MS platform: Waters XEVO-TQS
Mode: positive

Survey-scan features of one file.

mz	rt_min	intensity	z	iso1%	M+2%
515.445	1.00	9.1e7	-	-	-
515.509	1.00	8.3e7	-	-	-
202.460	1.00	5.2e7	-	-	-
201.564	1.00	5.0e7	-	-	-
515.893	1.00	2.7e7	-	-	-
202.524	1.00	2.7e7	-	-	-
202.972	1.00	2.7e7	-	-	-
515.829	1.00	2.6e7	-	-	-
203.036	1.00	2.3e7	-	-	-
516.021	1.00	2.3e7	-	-	-
516.149	1.00	2.3e7	-	-	-
203.100	1.00	2.3e7	-	-	-
516.277	1.00	2.1e7	-	-	-
516.085	1.00	2.1e7	-	-	-
516.213	1.00	2.1e7	-	-	-
516.533	1.00	1.9e7	-	-	-
516.469	1.00	1.8e7	-	-	-
202.588	1.00	1.8e7	-	-	-
460.017	1.00	1.6e7	-	-	-
486.451	1.05	1.3e8	-	-	-
486.515	1.05	1.0e8	-	-	-
516.341	1.05	2.2e7	-	-	-
516.405	1.05	2.2e7	-	-	-
570.234	1.05	1.7e7	-	-	-
487.731	1.05	1.7e7	-	-	-
460.145	1.05	1.6e7	-	-	-
361.513	1.11	1.3e8	-	-	-
240.095	1.11	2.3e7	-	-	-
240.415	1.11	1.8e7	-	-	-
333.543	1.16	1.3e8	-	-	-
485.939	1.16	1.2e8	-	-	-
334.375	1.16	6.5e7	-	-	-
388.459	1.16	2.1e7	-	-	-
570.042	1.16	1.7e7	-	-	-
460.273	1.16	1.6e7	-	-	-
485.811	1.27	1.1e8	-	-	-
359.465	1.27	2.1e7	-	-	-
515.957	1.27	2.0e7	-	-	-
240.351	1.27	2.0e7	-	-	-
169.818	1.27	1.7e7	-	-	-
361.705	1.32	7.9e7	-	-	-
304.868	1.32	2.8e7	-	-	-
570.362	1.32	1.6e7	-	-	-
304.484	1.37	6.2e7	-	-	-
570.298	1.37	1.7e7	-	-	-
359.529	1.42	1.1e8	-	-	-
303.716	1.42	8.3e7	-	-	-
331.495	1.42	8.0e7	-	-	-
333.927	1.42	7.3e7	-	-	-
333.799	1.42	7.0e7	-	-	-
305.124	1.42	3.3e7	-	-	-
305.060	1.42	3.2e7	-	-	-
513.589	1.42	3.1e7	-	-	-
239.839	1.42	2.2e7	-	-	-
459.953	1.42	1.6e7	-	-	-
304.228	1.48	1.2e8	-	-	-
333.543	1.53	1.3e8	-	-	-
333.735	1.53	7.5e7	-	-	-
240.223	1.53	2.5e7	-	-	-
362.601	1.53	2.1e7	-	-	-
361.577	1.58	1.3e8	-	-	-
304.420	1.58	8.6e7	-	-	-
333.863	1.58	6.7e7	-	-	-
362.089	1.58	6.6e7	-	-	-
362.153	1.58	6.5e7	-	-	-
305.252	1.58	2.9e7	-	-	-
304.612	1.58	2.9e7	-	-	-
305.380	1.58	2.5e7	-	-	-
239.711	1.58	1.8e7	-	-	-
459.825	1.58	1.7e7	-	-	-
401.964	1.58	1.6e7	-	-	-
135.831	1.63	1.3e8	-	-	-
135.895	1.63	1.3e8	-	-	-
136.087	1.63	1.3e8	-	-	-
135.959	1.63	1.3e8	-	-	-
136.023	1.63	1.3e8	-	-	-
135.767	1.63	1.3e8	-	-	-
136.151	1.63	1.3e8	-	-	-
135.703	1.63	1.2e8	-	-	-
135.639	1.63	1.2e8	-	-	-
136.215	1.63	1.2e8	-	-	-
135.575	1.63	9.6e7	-	-	-
136.279	1.63	9.2e7	-	-	-
334.055	1.63	7.7e7	-	-	-
334.119	1.63	7.6e7	-	-	-
334.247	1.63	7.5e7	-	-	-
135.511	1.63	6.9e7	-	-	-
136.343	1.63	4.2e7	-	-	-
305.316	1.63	2.9e7	-	-	-
239.967	1.63	2.4e7	-	-	-
135.447	1.63	2.3e7	-	-	-
268.193	1.63	1.8e7	-	-	-
136.407	1.63	1.8e7	-	-	-
333.607	1.69	1.2e8	-	-	-
334.183	1.69	7.6e7	-	-	-
333.991	1.69	7.4e7	-	-	-
334.311	1.69	7.0e7	-	-	-
304.164	1.74	1.2e8	-	-	-
304.548	1.74	3.9e7	-	-	-
268.129	1.74	1.7e7	-	-	-
